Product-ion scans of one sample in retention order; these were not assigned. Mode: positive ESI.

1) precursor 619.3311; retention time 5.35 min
148.070 / 125
180.098 / 435
181.102 / 57
202.080 / 559
203.083 / 77
315.161 / 999
316.165 / 200
327.161 / 332
328.163 / 68
349.137 / 69
367.146 / 114
456.207 / 46
510.216 / 70
539.992 / 57
619.332 / 280

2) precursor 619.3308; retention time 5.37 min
148.070 / 123
180.098 / 477
181.101 / 61
202.080 / 560
203.083 / 67
315.161 / 999
316.164 / 194
327.161 / 339
328.163 / 69
349.135 / 68
367.146 / 125
456.206 / 49
510.215 / 69
539.991 / 47
619.332 / 270

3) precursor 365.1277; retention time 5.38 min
95.083 / 37
109.098 / 46
180.098 / 251
224.057 / 52
226.979 / 44
239.056 / 44
242.064 / 53
243.093 / 59
251.116 / 47
346.259 / 40
350.265 / 71
363.204 / 64
363.290 / 59
365.129 / 999

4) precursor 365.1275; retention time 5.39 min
105.033 / 76
180.101 / 199
197.009 / 44
215.017 / 69
224.052 / 76
226.980 / 38
233.076 / 47
237.060 / 40
242.063 / 40
243.084 / 47
251.114 / 47
281.128 / 37
363.203 / 130
363.297 / 53
365.127 / 999

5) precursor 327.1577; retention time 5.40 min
93.069 / 52
105.032 / 58
107.084 / 56
119.083 / 68
120.079 / 54
121.088 / 88
123.112 / 55
133.098 / 54
138.087 / 157
147.114 / 84
180.098 / 999
181.098 / 59
197.011 / 67
201.040 / 68
203.049 / 53
206.043 / 218
219.051 / 181
224.055 / 397
237.061 / 191
242.030 / 59
242.065 / 529
243.069 / 87
269.133 / 139
275.191 / 53
291.194 / 67
293.206 / 80
307.180 / 52
325.230 / 54

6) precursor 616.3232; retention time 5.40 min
148.070 / 136
180.098 / 362
181.102 / 50
202.080 / 577
203.083 / 44
315.161 / 999
316.164 / 135
327.160 / 292
349.136 / 51
367.146 / 75
510.213 / 52

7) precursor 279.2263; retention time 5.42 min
79.053 / 71
81.068 / 147
83.083 / 61
91.051 / 59
93.067 / 161
95.082 / 172
105.031 / 73
107.083 / 139
109.100 / 123
119.082 / 75
121.099 / 89
133.098 / 66
135.113 / 76
145.097 / 97
147.114 / 60
149.053 / 58
149.129 / 134
169.067 / 133
199.058 / 60
203.054 / 70
203.097 / 53
206.108 / 62
215.019 / 63
215.114 / 138
224.121 / 437
233.125 / 89
235.943 / 51
277.171 / 999

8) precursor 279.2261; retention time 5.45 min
79.053 / 67
81.068 / 102
91.051 / 78
93.069 / 158
95.083 / 151
97.064 / 43
105.032 / 86
105.068 / 53
107.082 / 125
109.098 / 82
117.071 / 41
119.083 / 41
121.099 / 105
131.083 / 98
135.114 / 141
145.096 / 80
147.115 / 51
149.131 / 59
159.112 / 86
163.142 / 41
169.066 / 72
201.039 / 42
215.016 / 47
215.118 / 48
224.121 / 185
231.087 / 41
241.071 / 43
277.171 / 999

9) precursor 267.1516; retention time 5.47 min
84.959 / 71
95.082 / 83
105.032 / 73
105.069 / 94
119.082 / 61
123.074 / 58
131.083 / 68
133.062 / 134
144.988 / 67
146.061 / 55
153.057 / 49
163.002 / 70
178.992 / 52
197.010 / 107
203.056 / 62
209.113 / 59
215.018 / 162
249.139 / 309
265.132 / 186
267.151 / 999

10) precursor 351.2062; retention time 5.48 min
81.068 / 40
95.084 / 39
105.065 / 42
119.087 / 41
145.098 / 36
187.054 / 34
188.089 / 43
215.015 / 36
217.068 / 44
245.062 / 55
249.147 / 37
257.101 / 34
263.075 / 37
291.185 / 174
308.217 / 45
317.171 / 51
331.269 / 37
333.160 / 35
333.277 / 58
335.182 / 288
336.188 / 42
348.292 / 58
349.188 / 212
349.285 / 90
351.206 / 999

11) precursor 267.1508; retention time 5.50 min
84.956 / 57
93.066 / 70
98.983 / 50
105.035 / 44
107.084 / 67
116.996 / 43
133.062 / 77
160.987 / 52
163.112 / 65
178.998 / 47
189.040 / 60
197.008 / 72
203.053 / 45
209.059 / 43
215.018 / 113
249.141 / 256
250.152 / 43
265.132 / 77
265.263 / 101
267.151 / 999

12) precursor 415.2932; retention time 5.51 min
107.085 / 19
119.085 / 22
129.066 / 20
133.098 / 20
135.113 / 23
161.129 / 24
163.144 / 17
233.069 / 21
245.064 / 19
259.080 / 22
261.104 / 18
263.075 / 32
317.176 / 23
335.181 / 61
353.193 / 172
354.197 / 34
357.271 / 63
367.171 / 19
368.303 / 22
371.203 / 175
372.206 / 32
385.176 / 18
389.220 / 21
397.286 / 21
412.272 / 20
413.223 / 50
413.275 / 88
415.294 / 999

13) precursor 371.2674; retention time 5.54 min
81.068 / 29
93.069 / 60
95.083 / 54
105.029 / 33
109.096 / 45
119.083 / 44
125.092 / 30
133.098 / 63
135.115 / 72
147.112 / 56
149.057 / 81
149.128 / 53
161.129 / 29
165.125 / 41
197.010 / 31
207.180 / 29
211.145 / 31
215.172 / 32
227.054 / 33
229.077 / 38
245.067 / 36
313.164 / 35
335.183 / 46
353.197 / 51
357.271 / 82
369.183 / 68
369.254 / 124
371.267 / 999

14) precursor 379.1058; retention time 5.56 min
95.059 / 141
95.082 / 42
133.098 / 45
147.112 / 67
148.116 / 47
149.057 / 87
150.132 / 40
162.134 / 42
245.062 / 51
305.289 / 999
306.291 / 268
317.290 / 50
332.297 / 467
333.296 / 97
334.313 / 186
335.319 / 84
358.269 / 80
377.195 / 50
377.217 / 92
377.308 / 51
379.106 / 775

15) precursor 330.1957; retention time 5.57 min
93.067 / 33
95.082 / 79
105.033 / 158
109.100 / 55
135.111 / 51
147.113 / 33
149.056 / 614
149.095 / 41
173.129 / 52
197.009 / 32
227.069 / 35
245.096 / 37
251.197 / 43
301.157 / 60
328.249 / 78
330.197 / 999

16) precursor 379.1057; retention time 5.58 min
93.069 / 31
95.057 / 109
95.084 / 47
105.030 / 32
107.083 / 44
109.098 / 45
119.083 / 28
133.097 / 32
147.115 / 26
149.053 / 44
161.131 / 28
196.134 / 27
197.125 / 27
215.022 / 26
227.054 / 29
245.061 / 34
305.287 / 525
306.290 / 164
317.289 / 32
322.255 / 26
332.298 / 203
333.300 / 65
334.312 / 116
335.323 / 29
358.271 / 61
377.218 / 97
377.309 / 56
379.106 / 999

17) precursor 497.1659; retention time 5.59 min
89.057 / 18
133.085 / 14
142.937 / 12
177.110 / 17
180.098 / 13
233.074 / 104
234.076 / 17
261.104 / 200
262.104 / 21
277.062 / 39
304.185 / 12
305.092 / 13
337.094 / 25
375.133 / 21
381.087 / 80
382.089 / 14
413.225 / 13
429.219 / 15
431.245 / 36
432.255 / 14
447.231 / 19
449.248 / 27
467.260 / 16
494.294 / 12
495.277 / 44
495.333 / 20
495.370 / 13
497.165 / 999

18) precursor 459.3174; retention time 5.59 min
107.083 / 9
109.097 / 10
125.093 / 10
133.097 / 9
149.057 / 10
149.093 / 12
213.163 / 8
215.020 / 11
261.103 / 23
281.217 / 12
287.195 / 13
298.265 / 11
351.175 / 8
357.268 / 10
371.196 / 14
399.064 / 12
401.240 / 9
415.264 / 44
416.276 / 8
417.151 / 10
443.224 / 12
447.233 / 26
456.249 / 8
456.290 / 13
457.222 / 15
457.299 / 116
457.356 / 23
459.318 / 999

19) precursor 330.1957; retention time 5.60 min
81.069 / 38
95.086 / 27
105.031 / 128
105.066 / 53
107.082 / 74
109.099 / 40
133.098 / 29
135.081 / 30
135.117 / 43
149.016 / 37
149.056 / 555
150.058 / 57
155.069 / 26
215.020 / 31
263.069 / 26
285.095 / 30
301.164 / 31
328.189 / 30
328.245 / 34
330.197 / 999

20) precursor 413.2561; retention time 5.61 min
133.097 / 6
145.097 / 7
147.114 / 7
149.130 / 7
159.113 / 6
161.130 / 7
215.172 / 8
309.251 / 8
310.253 / 5
335.183 / 6
337.245 / 5
353.189 / 5
355.255 / 26
356.255 / 9
357.264 / 6
371.199 / 6
392.238 / 12
392.740 / 20
401.242 / 15
401.745 / 19
402.246 / 7
411.213 / 15
413.256 / 999

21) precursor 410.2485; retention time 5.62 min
107.082 / 91
133.098 / 79
135.114 / 73
145.098 / 307
147.114 / 103
149.130 / 177
159.112 / 141
161.128 / 113
173.129 / 97
199.144 / 165
201.160 / 156
213.157 / 120
215.174 / 208
227.140 / 74
245.145 / 88
309.251 / 989
310.252 / 234
319.236 / 76
337.243 / 325
355.254 / 999
356.257 / 251
373.264 / 206
392.240 / 419
392.740 / 239
401.242 / 335
401.745 / 246
402.245 / 87
410.247 / 80

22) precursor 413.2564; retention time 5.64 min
107.083 / 6
145.098 / 7
147.114 / 6
215.174 / 11
309.249 / 10
337.244 / 5
355.255 / 25
356.257 / 12
392.241 / 11
392.740 / 24
393.238 / 7
401.244 / 13
401.745 / 21
402.244 / 7
411.211 / 12
413.256 / 999

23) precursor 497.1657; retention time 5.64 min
129.049 / 19
233.073 / 247
234.077 / 35
261.103 / 40
277.063 / 54
278.065 / 14
381.085 / 224
382.089 / 69
383.092 / 11
431.255 / 13
447.227 / 12
466.247 / 10
495.277 / 12
497.166 / 999

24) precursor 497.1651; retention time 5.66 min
129.049 / 27
233.073 / 261
234.076 / 37
261.103 / 28
277.062 / 75
305.090 / 12
375.134 / 20
381.085 / 235
382.089 / 72
497.166 / 999

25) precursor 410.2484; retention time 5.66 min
119.082 / 94
121.099 / 158
131.082 / 83
133.100 / 115
145.098 / 407
147.114 / 132
149.130 / 198
159.113 / 107
161.130 / 131
187.145 / 95
199.144 / 85
201.160 / 113
213.161 / 150
215.174 / 276
227.137 / 100
245.148 / 83
259.162 / 87
309.250 / 999
310.252 / 287
319.234 / 100
337.245 / 318
355.255 / 917
356.258 / 219
373.263 / 214
392.238 / 201
392.737 / 95
401.243 / 229
401.742 / 163

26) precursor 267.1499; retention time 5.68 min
95.084 / 82
105.033 / 76
108.088 / 53
116.995 / 68
121.099 / 70
144.991 / 83
163.003 / 66
166.121 / 52
173.044 / 54
181.011 / 77
187.068 / 51
195.058 / 58
197.006 / 114
197.052 / 52
199.097 / 51
203.056 / 66
215.016 / 167
224.119 / 88
231.083 / 69
233.033 / 54
239.084 / 54
245.072 / 57
249.140 / 348
253.109 / 58
265.132 / 89
265.259 / 138
267.150 / 999

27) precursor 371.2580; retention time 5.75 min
105.030 / 46
145.096 / 52
147.114 / 57
149.058 / 83
215.019 / 41
227.053 / 40
268.257 / 999
269.261 / 162
355.253 / 67
369.214 / 53
369.257 / 127

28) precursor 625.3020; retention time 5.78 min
437.203 / 92
477.976 / 49
539.992 / 125
558.001 / 52
622.011 / 999
623.015 / 261
625.301 / 348

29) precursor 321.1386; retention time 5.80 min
79.053 / 55
81.071 / 65
97.097 / 126
107.083 / 114
123.113 / 124
125.091 / 80
153.018 / 53
155.027 / 72
160.987 / 69
178.996 / 71
189.040 / 181
189.109 / 53
197.009 / 127
199.057 / 80
207.048 / 69
207.093 / 59
209.042 / 125
215.017 / 292
227.054 / 454
228.059 / 56
245.064 / 999
246.064 / 122
261.104 / 86
263.074 / 457
264.077 / 67
301.086 / 58
319.097 / 141
319.182 / 80

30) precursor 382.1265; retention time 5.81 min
81.066 / 103
119.081 / 73
121.098 / 70
135.075 / 69
178.999 / 82
195.000 / 127
197.006 / 86
207.097 / 73
213.032 / 999
214.035 / 77
215.015 / 130
243.091 / 78
245.058 / 67
259.090 / 122
263.074 / 86
296.139 / 62
335.135 / 90
335.184 / 77
337.110 / 82
353.186 / 85
361.312 / 89
371.200 / 66
379.228 / 72
379.320 / 409
380.248 / 69
380.325 / 210
382.126 / 732

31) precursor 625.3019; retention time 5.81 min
437.202 / 57
477.975 / 46
539.991 / 118
622.011 / 999
623.014 / 251
625.304 / 199

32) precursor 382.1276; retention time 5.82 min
84.960 / 97
105.031 / 247
123.111 / 118
125.092 / 97
135.116 / 115
145.097 / 140
147.076 / 103
171.063 / 114
176.991 / 130
178.999 / 184
195.001 / 167
197.007 / 99
213.031 / 999
215.019 / 116
217.069 / 108
231.087 / 99
259.083 / 188
335.137 / 236
337.194 / 95
339.180 / 95
355.178 / 109
361.317 / 136
379.239 / 212
379.319 / 448
380.242 / 111
380.325 / 181
382.127 / 861

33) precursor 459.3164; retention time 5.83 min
107.084 / 20
149.055 / 27
229.067 / 21
261.100 / 24
335.258 / 26
351.175 / 23
353.196 / 51
369.192 / 21
371.198 / 22
399.064 / 24
457.301 / 486
459.317 / 999

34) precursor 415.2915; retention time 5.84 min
109.098 / 25
119.082 / 72
120.085 / 21
147.111 / 27
231.054 / 35
245.069 / 32
263.077 / 23
331.169 / 27
335.184 / 58
353.193 / 121
354.193 / 83
369.184 / 37
371.203 / 137
372.203 / 25
413.198 / 21
413.277 / 512
415.293 / 999

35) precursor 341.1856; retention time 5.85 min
77.036 / 56
81.069 / 57
91.053 / 84
95.082 / 104
105.030 / 985
106.035 / 71
107.051 / 62
107.084 / 58
137.097 / 59
143.081 / 55
149.056 / 54
149.093 / 55
155.035 / 54
163.072 / 999
164.074 / 87
189.040 / 55
197.007 / 61
215.023 / 72
227.054 / 56
245.062 / 61
269.135 / 55
285.117 / 78
317.159 / 94
321.274 / 61
339.290 / 66
341.185 / 995

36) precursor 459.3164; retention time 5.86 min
81.068 / 28
133.099 / 23
135.114 / 38
233.072 / 44
247.082 / 24
261.108 / 30
335.178 / 25
335.263 / 43
353.192 / 62
369.187 / 49
370.186 / 28
371.203 / 57
391.135 / 32
399.061 / 26
409.141 / 40
417.068 / 26
456.293 / 26
457.301 / 558
459.317 / 999

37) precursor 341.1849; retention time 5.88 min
93.069 / 59
95.085 / 48
105.031 / 999
133.096 / 80
136.921 / 48
147.113 / 68
154.932 / 53
163.072 / 599
164.075 / 47
172.946 / 58
175.143 / 59
190.948 / 73
223.077 / 50
239.996 / 47
245.059 / 49
257.998 / 49
259.165 / 55
267.087 / 61
269.128 / 122
273.098 / 47
285.119 / 90
291.272 / 64
299.145 / 64
317.158 / 87
339.101 / 67
341.184 / 701

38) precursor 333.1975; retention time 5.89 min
95.083 / 54
105.031 / 308
107.082 / 54
110.973 / 52
147.112 / 77
149.056 / 999
150.062 / 65
178.990 / 52
197.007 / 47
215.015 / 94
225.075 / 47
233.070 / 52
247.078 / 120
255.079 / 54
273.095 / 50
331.180 / 360
333.194 / 349

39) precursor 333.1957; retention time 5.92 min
93.069 / 41
105.031 / 268
105.067 / 40
121.096 / 43
149.056 / 999
150.059 / 169
178.997 / 47
197.009 / 96
213.076 / 41
215.018 / 134
217.073 / 66
229.068 / 43
233.068 / 90
247.079 / 143
285.054 / 58
331.181 / 472
333.195 / 176

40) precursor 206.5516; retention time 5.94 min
77.036 / 122
95.047 / 242
105.031 / 994
106.035 / 49
116.997 / 76
160.987 / 231
178.997 / 529
180.003 / 42
197.007 / 999
198.010 / 74

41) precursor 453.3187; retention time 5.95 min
105.031 / 94
107.082 / 46
109.097 / 42
133.097 / 41
135.112 / 58
147.113 / 87
149.056 / 207
149.128 / 56
161.127 / 70
163.143 / 46
175.143 / 69
195.134 / 76
207.132 / 43
215.174 / 93
221.149 / 77
243.203 / 50
247.163 / 78
261.179 / 52
275.191 / 68
321.248 / 59
334.087 / 108
339.257 / 74
355.254 / 76
357.268 / 999
358.272 / 295

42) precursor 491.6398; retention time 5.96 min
105.030 / 456
149.055 / 691
150.059 / 72
178.996 / 57
197.006 / 82
215.016 / 106
267.046 / 80
285.056 / 95
334.086 / 999
335.089 / 142
371.068 / 154
389.078 / 101
475.091 / 359
476.095 / 104

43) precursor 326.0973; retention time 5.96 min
95.046 / 42
105.030 / 854
106.034 / 62
149.055 / 999
150.059 / 87
181.029 / 49
199.038 / 142
225.053 / 99
303.063 / 43

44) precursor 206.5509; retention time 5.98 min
77.037 / 127
95.047 / 224
105.031 / 999
106.033 / 67
147.975 / 54
160.986 / 280
178.996 / 456
197.006 / 911
198.008 / 74
199.040 / 44
202.010 / 41

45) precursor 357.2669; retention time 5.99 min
81.067 / 190
93.066 / 183
95.082 / 327
105.030 / 488
105.066 / 262
107.082 / 422
109.097 / 301
119.081 / 322
121.097 / 401
133.096 / 378
135.112 / 474
145.097 / 177
147.112 / 416
149.055 / 999
149.127 / 389
159.112 / 251
161.127 / 401
163.143 / 218
175.142 / 248
187.142 / 155
201.157 / 179
215.172 / 459
221.146 / 226
229.188 / 188
247.160 / 345
261.177 / 207
275.192 / 152
357.266 / 815

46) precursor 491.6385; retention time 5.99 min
105.030 / 432
149.055 / 678
150.058 / 69
178.996 / 51
197.006 / 83
215.016 / 106
267.046 / 76
285.055 / 95
334.085 / 999
335.088 / 143
371.068 / 150
389.078 / 98
475.090 / 352
476.093 / 101

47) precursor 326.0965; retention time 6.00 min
95.045 / 62
105.030 / 805
106.033 / 66
149.055 / 999
150.058 / 83
181.029 / 54
199.038 / 167
207.043 / 41
225.055 / 111
303.061 / 56

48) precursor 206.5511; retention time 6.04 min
77.036 / 200
95.046 / 161
105.031 / 999
106.035 / 74
116.998 / 59
160.986 / 265
178.996 / 599
180.001 / 62
197.006 / 935

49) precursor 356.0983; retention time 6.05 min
105.030 / 731
149.055 / 999
150.059 / 46
160.985 / 49
163.023 / 62
178.996 / 119
197.007 / 205
215.016 / 342
267.045 / 90
285.057 / 102
311.071 / 139

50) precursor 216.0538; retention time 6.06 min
77.036 / 108
95.046 / 152
105.031 / 999
116.998 / 49
160.987 / 207
178.996 / 494
197.006 / 945

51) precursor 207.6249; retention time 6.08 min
56.965 / 57
67.052 / 53
77.037 / 116
81.067 / 91
84.957 / 53
95.046 / 276
95.083 / 142
105.008 / 50
105.030 / 999
106.032 / 76
110.972 / 79
115.002 / 59
146.992 / 54
147.080 / 62
155.035 / 79
160.987 / 227
171.026 / 52
173.044 / 63
175.024 / 48
177.038 / 52
178.997 / 438
181.035 / 58
184.963 / 47
189.037 / 98
191.054 / 66
197.007 / 622
198.011 / 74
203.056 / 66

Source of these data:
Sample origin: Homo sapiens
Instrument: impact
Preparation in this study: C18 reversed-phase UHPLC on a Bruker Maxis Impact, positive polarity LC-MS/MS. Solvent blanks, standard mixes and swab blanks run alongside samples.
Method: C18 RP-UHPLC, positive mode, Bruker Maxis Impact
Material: Urine
Dataset: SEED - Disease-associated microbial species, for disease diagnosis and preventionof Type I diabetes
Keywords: SEED Grants, GNPS, Metabolomics, Type 1 Diabetes
Repository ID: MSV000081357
